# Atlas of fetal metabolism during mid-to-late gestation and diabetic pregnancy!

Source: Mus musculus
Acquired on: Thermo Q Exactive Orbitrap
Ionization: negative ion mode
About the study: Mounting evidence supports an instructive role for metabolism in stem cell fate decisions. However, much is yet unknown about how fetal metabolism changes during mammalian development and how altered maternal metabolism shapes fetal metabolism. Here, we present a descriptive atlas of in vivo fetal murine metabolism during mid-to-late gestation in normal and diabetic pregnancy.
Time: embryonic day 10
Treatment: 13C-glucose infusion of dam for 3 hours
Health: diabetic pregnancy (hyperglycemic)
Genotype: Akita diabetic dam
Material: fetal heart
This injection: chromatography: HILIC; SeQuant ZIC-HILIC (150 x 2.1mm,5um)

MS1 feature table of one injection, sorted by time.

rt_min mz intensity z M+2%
18.84 272.9003 8.6e4 - -
18.84 596.7432 7.5e4 - -
18.84 391.8174 6.4e4 - -
18.89 106.9924 3.0e5 - -
18.89 426.8066 2.9e5 - -
18.89 344.8613 2.8e5 - -
18.89 244.9304 2.6e5 - -
18.89 74.9664 2.4e5 - -
18.89 204.8815 2.3e5 - -
18.89 238.8970 2.1e5 - -
18.89 384.8148 2.0e5 - -
18.89 203.9282 1.9e5 - -
18.89 158.9489 1.9e5 - -
18.89 676.6905 1.6e5 - -
18.89 548.7444 1.6e5 - -
18.89 415.8362 1.5e5 - -
18.89 203.9072 1.5e5 - -
18.89 278.8511 1.5e5 - -
18.89 440.8013 1.4e5 - -
18.89 556.7503 1.4e5 - -
18.89 180.9509 1.4e5 - -
18.89 488.8065 1.3e5 - -
18.89 322.8407 1.3e5 - -
18.89 490.7790 1.3e5 - -
18.89 116.9439 1.3e5 - -
18.89 494.8147 1.2e5 - -
18.89 442.7805 1.1e5 - -
18.89 244.8649 1.1e5 - -
18.89 204.9894 9.0e4 - -
18.89 616.7529 8.6e4 - -
18.89 204.8339 8.6e4 - -
18.89 406.8231 8.3e4 - -
18.89 204.8936 8.2e4 - -
18.89 493.7834 8.0e4 - -
18.89 510.7885 7.9e4 - -
18.89 204.9527 7.1e4 - -
18.89 198.9616 7.0e4 - -
18.89 284.8851 6.8e4 - -
18.89 255.9034 6.4e4 - -
18.89 116.9917 6.2e4 - -
